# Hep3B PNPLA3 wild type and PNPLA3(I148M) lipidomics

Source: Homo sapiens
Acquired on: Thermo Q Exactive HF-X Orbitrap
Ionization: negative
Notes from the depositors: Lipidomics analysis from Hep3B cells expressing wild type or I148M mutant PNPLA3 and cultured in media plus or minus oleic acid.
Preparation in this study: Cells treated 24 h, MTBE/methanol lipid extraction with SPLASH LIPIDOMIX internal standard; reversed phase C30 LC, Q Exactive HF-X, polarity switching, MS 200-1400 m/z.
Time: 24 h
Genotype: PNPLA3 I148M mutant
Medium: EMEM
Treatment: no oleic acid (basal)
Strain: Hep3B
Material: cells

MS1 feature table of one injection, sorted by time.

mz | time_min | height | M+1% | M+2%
202.9284 | 12.13 | 4.4e4 | - | -
701.5843 | 12.14 | 1.9e5 | - | -
214.5121 | 12.14 | 1.4e5 | - | -
241.9960 | 12.14 | 9.9e4 | - | -
1290.0344 | 12.14 | 9.6e4 | 107 | -
495.4783 | 12.14 | 8.0e4 | - | -
861.5507 | 12.16 | 2.9e5 | - | -
696.4884 | 12.16 | 2.4e5 | 47 | -
481.3322 | 12.16 | 1.4e5 | - | -
882.4829 | 12.16 | 1.2e5 | - | -
846.5278 | 12.16 | 1.2e5 | 56 | -
743.5949 | 12.16 | 9.9e4 | - | -
908.5638 | 12.16 | 9.0e4 | - | -
582.2433 | 12.16 | 6.6e4 | - | -
752.9008 | 12.16 | 6.1e4 | - | -
313.2385 | 12.16 | 5.8e4 | - | -
511.4731 | 12.16 | 5.7e4 | - | -
608.5063 | 12.16 | 5.3e4 | - | -
816.5171 | 12.17 | 1.7e5 | 36 | -
473.2824 | 12.17 | 1.6e5 | - | -
888.4978 | 12.17 | 1.6e5 | - | -
582.7662 | 12.17 | 9.1e4 | - | -
719.5864 | 12.17 | 8.7e4 | - | -
484.9999 | 12.17 | 8.7e4 | - | -
509.4940 | 12.17 | 8.3e4 | - | -
578.4355 | 12.17 | 7.7e4 | - | -
831.6474 | 12.17 | 7.6e4 | - | -
621.5213 | 12.17 | 7.2e4 | - | -
939.5968 | 12.17 | 6.2e4 | - | -
738.6825 | 12.17 | 5.6e4 | - | -
283.1915 | 12.17 | 5.1e4 | - | -
892.6073 | 12.17 | 5.0e4 | - | -
735.5816 | 12.18 | 1.7e5 | - | -
735.5196 | 12.18 | 1.7e5 | 41 | -
868.5982 | 12.18 | 1.1e5 | - | -
859.5896 | 12.18 | 7.8e4 | - | -
468.4504 | 12.18 | 7.0e4 | - | -
842.5168 | 12.18 | 6.4e4 | - | -
782.4957 | 12.18 | 6.4e4 | - | -
586.6291 | 12.18 | 6.0e4 | - | -
866.5128 | 12.18 | 5.0e4 | - | -
762.5371 | 12.20 | 1.7e5 | 27 | -
1122.7154 | 12.20 | 1.4e5 | 70 | -
744.5979 | 12.20 | 5.3e4 | - | -
329.2333 | 12.20 | 4.4e4 | - | -
243.1600 | 12.20 | 4.3e4 | - | -
570.5102 | 12.21 | 1.8e5 | - | -
737.6786 | 12.21 | 9.0e4 | - | -
740.5638 | 12.21 | 4.7e4 | - | -
248.9529 | 12.21 | 4.6e4 | - | -
239.1287 | 12.21 | 4.0e4 | - | -
638.4979 | 12.23 | 9.8e4 | - | -
742.6322 | 12.23 | 9.6e4 | - | -
285.2070 | 12.23 | 4.6e4 | - | -
242.1760 | 12.23 | 4.0e4 | - | -
762.5998 | 12.24 | 2.1e5 | - | -
896.4987 | 12.24 | 1.7e5 | 47 | -
299.9189 | 12.24 | 1.4e5 | - | -
967.5540 | 12.24 | 7.5e4 | - | -
860.5917 | 12.24 | 7.5e4 | - | -
812.9693 | 12.24 | 4.9e4 | - | -
269.2121 | 12.24 | 4.8e4 | - | -
727.6009 | 12.24 | 4.6e4 | - | -
299.2590 | 12.24 | 4.4e4 | - | -
832.6501 | 12.24 | 4.3e4 | - | -
203.1362 | 12.24 | 3.8e4 | - | -
800.5460 | 12.26 | 2.9e5 | - | -
777.6343 | 12.26 | 2.4e5 | - | -
902.5142 | 12.26 | 2.1e5 | 51 | 23
880.5321 | 12.26 | 1.9e5 | 45 | 16
964.4852 | 12.26 | 8.0e4 | - | -
871.5520 | 12.26 | 6.8e4 | - | -
596.5263 | 12.26 | 6.1e4 | - | -
805.8376 | 12.26 | 5.1e4 | - | -
822.5873 | 12.26 | 4.8e4 | - | -
219.8783 | 12.26 | 4.5e4 | - | -
865.5041 | 12.26 | 3.9e4 | - | -
657.4746 | 12.26 | 3.7e4 | - | -
203.1411 | 12.26 | 3.6e4 | - | -
875.5662 | 12.27 | 2.0e5 | - | -
930.6235 | 12.27 | 1.2e5 | 51 | -
769.5721 | 12.27 | 1.1e5 | - | -
715.6119 | 12.27 | 7.5e4 | - | -
1032.4722 | 12.27 | 6.1e4 | - | -
798.5370 | 12.27 | 4.1e4 | - | -
763.6021 | 12.29 | 1.7e5 | - | -
795.6352 | 12.29 | 1.2e5 | - | -
970.5017 | 12.29 | 1.0e5 | 36 | -
300.0964 | 12.29 | 7.2e4 | - | -
1597.1257 | 12.29 | 3.8e4 | - | -
356.1439 | 12.29 | 3.4e4 | - | -
825.6338 | 12.30 | 2.6e5 | 65 | 15
249.9636 | 12.30 | 1.3e5 | 20 | -
885.5643 | 12.30 | 1.1e5 | 39 | -
264.9343 | 12.30 | 4.9e4 | - | -
920.5154 | 12.30 | 4.1e4 | - | -
212.9104 | 12.30 | 3.5e4 | - | -
226.9782 | 12.32 | 1.8e5 | - | -
757.5570 | 12.33 | 6.4e4 | - | -
1038.4886 | 12.33 | 4.5e4 | - | -
953.5532 | 12.33 | 3.4e4 | - | -
271.0160 | 12.35 | 6.7e4 | - | -
990.5662 | 12.35 | 5.9e4 | - | -
407.1687 | 12.35 | 5.8e4 | - | -
228.9055 | 12.35 | 4.2e4 | - | -
486.9964 | 12.35 | 3.8e4 | - | -
212.9788 | 12.36 | 3.1e5 | - | -
329.0325 | 12.36 | 9.1e4 | - | -
688.4999 | 12.36 | 8.9e4 | - | -
666.5100 | 12.36 | 4.3e4 | - | -
799.5502 | 12.37 | 1.7e5 | - | -
964.5508 | 12.37 | 1.0e5 | - | -
786.5664 | 12.37 | 7.3e4 | - | -
297.2434 | 12.37 | 3.6e4 | - | -
224.8799 | 12.37 | 3.4e4 | - | -
698.5132 | 12.39 | 1.6e5 | 44 | -
910.5784 | 12.39 | 7.2e4 | - | -
226.9656 | 12.39 | 4.9e4 | - | -
1032.5382 | 12.39 | 4.3e4 | - | -
958.5349 | 12.39 | 4.1e4 | - | -
984.5484 | 12.39 | 4.1e4 | - | -
687.4971 | 12.40 | 1.9e5 | - | -
242.9433 | 12.40 | 1.6e5 | - | -
523.5095 | 12.40 | 4.4e4 | - | -
690.5086 | 12.40 | 3.9e4 | - | -
387.1026 | 12.40 | 3.5e4 | - | -
645.4498 | 12.42 | 5.3e4 | - | -
496.4815 | 12.42 | 3.9e4 | - | -
359.0709 | 12.42 | 3.9e4 | - | -
965.5542 | 12.42 | 3.8e4 | - | -
924.5860 | 12.42 | 3.8e4 | - | -
467.4468 | 12.43 | 1.4e5 | - | -
724.5294 | 12.43 | 1.3e5 | 31 | -
911.5740 | 12.43 | 1.2e5 | 58 | -
787.5694 | 12.43 | 4.6e4 | - | -
310.9311 | 12.43 | 4.3e4 | - | -
212.9987 | 12.43 | 3.9e4 | - | -
981.5692 | 12.45 | 1.4e5 | - | -
1046.6195 | 12.45 | 1.2e5 | - | -
979.5608 | 12.45 | 7.8e4 | - | -
598.4966 | 12.45 | 4.4e4 | - | -
562.5203 | 12.46 | 9.1e4 | - | -
206.9722 | 12.46 | 8.5e4 | - | -
905.5588 | 12.46 | 7.0e4 | - | -
946.5809 | 12.48 | 3.1e5 | 52 | -
914.5356 | 12.48 | 2.4e5 | 49 | -
762.5666 | 12.48 | 1.4e5 | - | -
743.5349 | 12.48 | 1.3e5 | - | -
1614.1654 | 12.49 | 2.5e5 | - | -
244.9851 | 12.49 | 1.3e5 | - | -
1612.1527 | 12.49 | 1.3e5 | - | -
948.5929 | 12.51 | 1.9e5 | 72 | -
1509.1581 | 12.51 | 1.7e5 | 147 | -
1589.1573 | 12.51 | 1.1e5 | - | -
955.5554 | 12.52 | 1.6e5 | - | -
1621.1229 | 12.52 | 1.3e5 | 115 | -
772.2712 | 12.54 | 2.3e5 | - | -
784.9273 | 12.54 | 2.3e5 | - | -
778.9503 | 12.54 | 2.0e5 | - | -
1641.1831 | 12.54 | 1.8e5 | - | -
1535.1722 | 12.54 | 1.7e5 | 102 | -
1606.1219 | 12.55 | 2.4e5 | 83 | -
1647.1401 | 12.55 | 2.1e5 | - | -
1640.1809 | 12.58 | 2.9e5 | - | -
807.5417 | 12.58 | 2.1e5 | - | -
201.3946 | 12.60 | 2.6e5 | - | -
919.5613 | 12.60 | 1.7e5 | - | -
935.5378 | 12.61 | 2.9e5 | - | -
1524.1013 | 12.61 | 2.1e5 | 99 | -
201.4000 | 12.61 | 2.0e5 | - | -
1576.1328 | 12.63 | 3.1e5 | 92 | -
736.5309 | 12.63 | 2.7e5 | - | -
773.5971 | 12.64 | 1.8e5 | - | -
1564.0335 | 12.67 | 2.2e5 | - | -
831.0475 | 12.67 | 1.5e5 | - | -
483.4417 | 12.67 | 1.3e5 | - | -
772.5952 | 12.68 | 3.1e5 | - | -
940.5507 | 12.68 | 2.7e5 | - | -
823.6586 | 12.68 | 1.9e5 | - | -
1578.1431 | 12.68 | 1.8e5 | - | -
888.5371 | 12.70 | 2.4e5 | - | -
805.1599 | 12.71 | 2.9e5 | - | -
816.5744 | 12.71 | 2.8e5 | - | -
804.3901 | 12.71 | 2.3e5 | - | -
803.5654 | 12.71 | 2.0e5 | - | -
822.5665 | 12.71 | 2.0e5 | - | -
207.6481 | 12.73 | 1.4e5 | - | -
1658.1568 | 12.74 | 2.7e5 | - | -
890.5840 | 12.74 | 1.8e5 | - | -
311.1687 | 12.74 | 1.4e5 | - | -
1599.1377 | 12.74 | 1.3e5 | - | -
652.5145 | 12.74 | 1.1e5 | - | -
837.6118 | 12.76 | 1.8e5 | - | -
207.6530 | 12.76 | 1.2e5 | - | -
722.1465 | 12.77 | 1.3e5 | - | -
846.4807 | 12.79 | 2.2e5 | 56 | -
960.5512 | 12.79 | 2.1e5 | - | -
805.9944 | 12.79 | 2.0e5 | - | -
1571.1056 | 12.80 | 1.6e5 | - | -
716.8745 | 12.82 | 2.0e5 | - | -
793.5821 | 12.83 | 2.4e5 | - | -
772.5788 | 12.83 | 1.3e5 | - | -
281.2493 | 12.83 | 1.2e5 | - | -
869.6069 | 12.83 | 1.1e5 | - | -
1572.1138 | 12.84 | 1.4e5 | - | -
830.1642 | 12.86 | 1.2e5 | - | -
742.1745 | 12.88 | 2.5e5 | 52 | -
852.5742 | 12.88 | 2.0e5 | - | -
760.5143 | 12.88 | 1.9e5 | - | -
1640.1830 | 12.88 | 1.7e5 | 109 | -
817.5773 | 12.88 | 1.7e5 | - | -
249.9780 | 12.88 | 1.2e5 | - | -
244.9853 | 12.88 | 1.1e5 | - | -
800.5458 | 12.88 | 1.1e5 | - | -
222.8777 | 12.88 | 9.0e4 | - | -
872.4981 | 12.89 | 2.6e5 | 54 | -
1614.1672 | 12.89 | 2.4e5 | 85 | -
736.6796 | 12.89 | 2.3e5 | - | -
827.5657 | 12.89 | 1.3e5 | - | -
1570.1031 | 12.89 | 1.3e5 | - | -
762.5298 | 12.89 | 1.3e5 | - | -
737.6712 | 12.89 | 9.5e4 | - | -
748.4704 | 12.90 | 2.6e5 | - | -
878.5138 | 12.90 | 2.0e5 | - | -
242.9432 | 12.90 | 1.4e5 | - | -
826.5013 | 12.90 | 1.2e5 | - | -
1484.0686 | 12.95 | 2.4e5 | - | -
860.5429 | 12.95 | 2.4e5 | - | -
1175.2903 | 12.95 | 1.9e5 | 49 | -
650.5165 | 12.95 | 1.2e5 | - | -
339.2000 | 12.96 | 1.1e5 | - | -
747.6170 | 13.00 | 3.1e5 | - | -
1044.8567 | 13.00 | 2.8e5 | 80 | -
766.7168 | 13.00 | 2.6e5 | - | -
1017.8387 | 13.00 | 2.4e5 | - | -
834.4819 | 13.00 | 1.7e5 | - | -
710.6498 | 13.00 | 1.6e5 | - | -
302.8287 | 13.02 | 2.0e5 | - | -
818.5585 | 13.02 | 1.7e5 | - | -
727.6484 | 13.02 | 1.4e5 | - | -
701.5131 | 13.03 | 2.1e5 | - | -
769.5068 | 13.03 | 1.9e5 | - | -
473.2823 | 13.03 | 1.8e5 | - | -
837.5410 | 13.05 | 2.4e5 | - | -
731.6210 | 13.05 | 2.2e5 | - | -
303.2328 | 13.05 | 1.5e5 | - | -
1075.8845 | 13.06 | 2.9e5 | - | -
829.5363 | 13.06 | 2.1e5 | - | -
1582.1007 | 13.06 | 1.6e5 | 73 | -
1485.0713 | 13.08 | 2.8e5 | - | -
903.5165 | 13.08 | 2.3e5 | - | -
481.3322 | 13.08 | 1.9e5 | - | -
664.5150 | 13.08 | 1.9e5 | - | -
784.5119 | 13.09 | 1.6e5 | - | -
856.5292 | 13.11 | 2.6e5 | - | -
652.5131 | 13.11 | 2.4e5 | - | -
852.5758 | 13.12 | 1.4e5 | - | -
1592.1744 | 13.12 | 9.0e4 | - | -
761.5164 | 13.12 | 7.8e4 | - | -
1327.8111 | 13.14 | 2.3e5 | 73 | -
878.5899 | 13.14 | 1.3e5 | - | -
859.6180 | 13.14 | 1.3e5 | - | -
1017.8382 | 13.14 | 1.1e5 | - | -
1076.8882 | 13.14 | 9.8e4 | - | -
236.1051 | 13.14 | 7.5e4 | - | -
297.1530 | 13.14 | 7.1e4 | - | -
1598.1288 | 13.14 | 5.6e4 | - | -
778.6171 | 13.15 | 1.3e5 | - | -
923.5837 | 13.15 | 1.1e5 | - | -
843.5405 | 13.15 | 9.0e4 | - | -
1140.7263 | 13.15 | 6.8e4 | - | -
808.5889 | 13.17 | 8.4e4 | - | -
827.5645 | 13.18 | 2.9e5 | - | -
1590.1683 | 13.18 | 1.1e5 | 104 | -
874.5709 | 13.18 | 9.9e4 | - | -
1575.1391 | 13.18 | 9.9e4 | - | -
821.5669 | 13.18 | 9.8e4 | - | -
666.5099 | 13.18 | 9.7e4 | - | -
736.5848 | 13.18 | 8.7e4 | - | -
830.6649 | 13.18 | 8.0e4 | - | -
820.5638 | 13.18 | 6.8e4 | - | -
227.0920 | 13.18 | 5.6e4 | - | -
777.6108 | 13.19 | 2.8e5 | - | -
704.5236 | 13.19 | 1.6e5 | 34 | -
940.5502 | 13.19 | 1.6e5 | - | -
1617.1862 | 13.19 | 1.1e5 | - | -
786.5286 | 13.19 | 9.0e4 | - | -
846.5488 | 13.19 | 8.9e4 | - | -
271.2280 | 13.19 | 4.3e4 | - | -
960.5512 | 13.21 | 1.4e5 | - | -
838.5979 | 13.21 | 7.7e4 | - | -
817.5772 | 13.21 | 6.5e4 | - | -
1564.1507 | 13.21 | 5.1e4 | 106 | -
1030.8758 | 13.21 | 4.8e4 | - | -
830.6851 | 13.22 | 1.5e5 | - | -
214.1346 | 13.22 | 1.5e5 | - | -
775.5952 | 13.22 | 7.5e4 | - | -
924.5100 | 13.22 | 7.2e4 | - | -
1018.8391 | 13.22 | 6.9e4 | - | -
812.5855 | 13.22 | 6.9e4 | - | -
823.6604 | 13.22 | 5.9e4 | - | -
207.6482 | 13.22 | 5.5e4 | - | -
315.2540 | 13.22 | 3.9e4 | - | -
219.8783 | 13.22 | 3.8e4 | - | -
1532.0834 | 13.24 | 9.2e4 | 118 | -
1616.1821 | 13.24 | 8.9e4 | - | -
1618.1913 | 13.24 | 8.3e4 | - | -
830.1574 | 13.24 | 7.4e4 | 176 | -
1528.1319 | 13.25 | 3.1e5 | 88 | 36
750.5449 | 13.25 | 2.5e5 | 35 | -
834.6015 | 13.25 | 1.2e5 | - | -
1511.0871 | 13.25 | 8.0e4 | 93 | -
1555.1528 | 13.25 | 7.8e4 | - | -
1596.1186 | 13.25 | 7.6e4 | 105 | -
847.5839 | 13.25 | 6.6e4 | - | -
822.5646 | 13.25 | 6.2e4 | - | -
1508.0673 | 13.25 | 5.2e4 | - | -
462.3226 | 13.25 | 5.0e4 | - | -
224.8798 | 13.25 | 4.4e4 | - | -
1642.1942 | 13.25 | 4.0e4 | - | -
1379.8403 | 13.27 | 2.5e5 | 78 | 51
1486.0831 | 13.27 | 2.0e5 | 84 | 44
1502.1156 | 13.27 | 1.6e5 | 88 | 42
736.6811 | 13.27 | 1.3e5 | - | -
946.5011 | 13.27 | 1.3e5 | 51 | -
742.1693 | 13.27 | 1.3e5 | 52 | -
940.4855 | 13.27 | 1.3e5 | 43 | -
826.5016 | 13.27 | 1.2e5 | 61 | -
748.4682 | 13.27 | 1.2e5 | - | -
837.6111 | 13.27 | 6.5e4 | - | -
737.6724 | 13.27 | 6.4e4 | - | -
749.4884 | 13.27 | 5.1e4 | - | -
202.9283 | 13.27 | 4.9e4 | - | -
1570.1045 | 13.27 | 4.9e4 | - | -
853.6440 | 13.28 | 1.8e5 | - | -
934.5352 | 13.28 | 9.6e4 | - | -
961.5531 | 13.28 | 7.0e4 | - | -
397.3686 | 13.28 | 6.4e4 | - | -
914.5520 | 13.28 | 5.8e4 | - | -
241.1080 | 13.28 | 3.7e4 | - | -
230.9859 | 13.28 | 3.6e4 | - | -
1192.7569 | 13.30 | 2.4e5 | 68 | 27
966.5661 | 13.30 | 1.9e5 | - | -
1480.8889 | 13.30 | 1.3e5 | 68 | -
715.6133 | 13.30 | 9.1e4 | - | -
724.5297 | 13.30 | 6.0e4 | - | -
748.5702 | 13.30 | 4.6e4 | - | -
839.6063 | 13.30 | 4.6e4 | - | -
207.6530 | 13.30 | 4.0e4 | - | -
1035.5573 | 13.31 | 5.0e4 | - | -
242.1760 | 13.31 | 3.9e4 | - | -
539.5049 | 13.31 | 3.7e4 | - | -
915.5983 | 13.33 | 1.4e5 | 63 | -
944.5730 | 13.33 | 6.5e4 | - | -
645.4496 | 13.33 | 5.6e4 | - | -
941.5556 | 13.33 | 5.3e4 | - | -
455.4108 | 13.33 | 5.0e4 | - | -
701.5133 | 13.33 | 4.0e4 | - | -
842.5914 | 13.34 | 2.3e5 | - | -
801.5714 | 13.34 | 1.3e5 | - | -
901.5865 | 13.34 | 7.7e4 | - | -
1096.5237 | 13.34 | 6.2e4 | - | -
787.5332 | 13.34 | 4.7e4 | - | -
860.5484 | 13.34 | 4.0e4 | - | -
841.6254 | 13.34 | 3.8e4 | - | -
967.5694 | 13.36 | 1.1e5 | - | -
1028.5372 | 13.36 | 6.4e4 | 65 | -
629.4437 | 13.36 | 5.0e4 | - | -
1045.8601 | 13.36 | 4.8e4 | - | -
764.5226 | 13.36 | 4.1e4 | - | -
894.4881 | 13.36 | 3.6e4 | - | -
957.5696 | 13.37 | 1.6e5 | 70 | -
747.5659 | 13.37 | 8.9e4 | - | -
1008.5390 | 13.37 | 5.5e4 | - | -
690.5311 | 13.37 | 5.3e4 | - | -
825.6347 | 13.37 | 5.1e4 | - | -
862.5982 | 13.39 | 1.2e5 | - | -
811.5789 | 13.39 | 8.9e4 | - | -
622.5414 | 13.39 | 5.3e4 | - | -
811.2706 | 13.39 | 3.7e4 | - | -
1034.5533 | 13.40 | 8.9e4 | - | -
822.5275 | 13.40 | 6.4e4 | 63 | -
1277.8093 | 13.40 | 6.3e4 | 97 | -
873.6697 | 13.40 | 4.2e4 | - | -
212.9644 | 13.40 | 4.0e4 | - | -
1070.5089 | 13.40 | 3.9e4 | - | -
329.2334 | 13.40 | 3.5e4 | - | -
842.5327 | 13.41 | 1.5e5 | 57 | 24
843.5939 | 13.41 | 1.5e5 | - | -
879.5945 | 13.41 | 4.9e4 | - | -
688.9582 | 13.41 | 3.8e4 | - | -
269.2123 | 13.41 | 3.5e4 | - | -
877.5820 | 13.43 | 9.3e4 | - | -
280.9830 | 13.43 | 6.0e4 | - | -
863.6017 | 13.43 | 5.3e4 | - | -
910.5202 | 13.43 | 5.0e4 | - | -
1102.5409 | 13.43 | 4.0e4 | - | -
1150.7472 | 13.44 | 2.5e5 | 68 | 27
869.6103 | 13.44 | 5.6e4 | - | -
1380.8439 | 13.44 | 3.6e4 | - | -
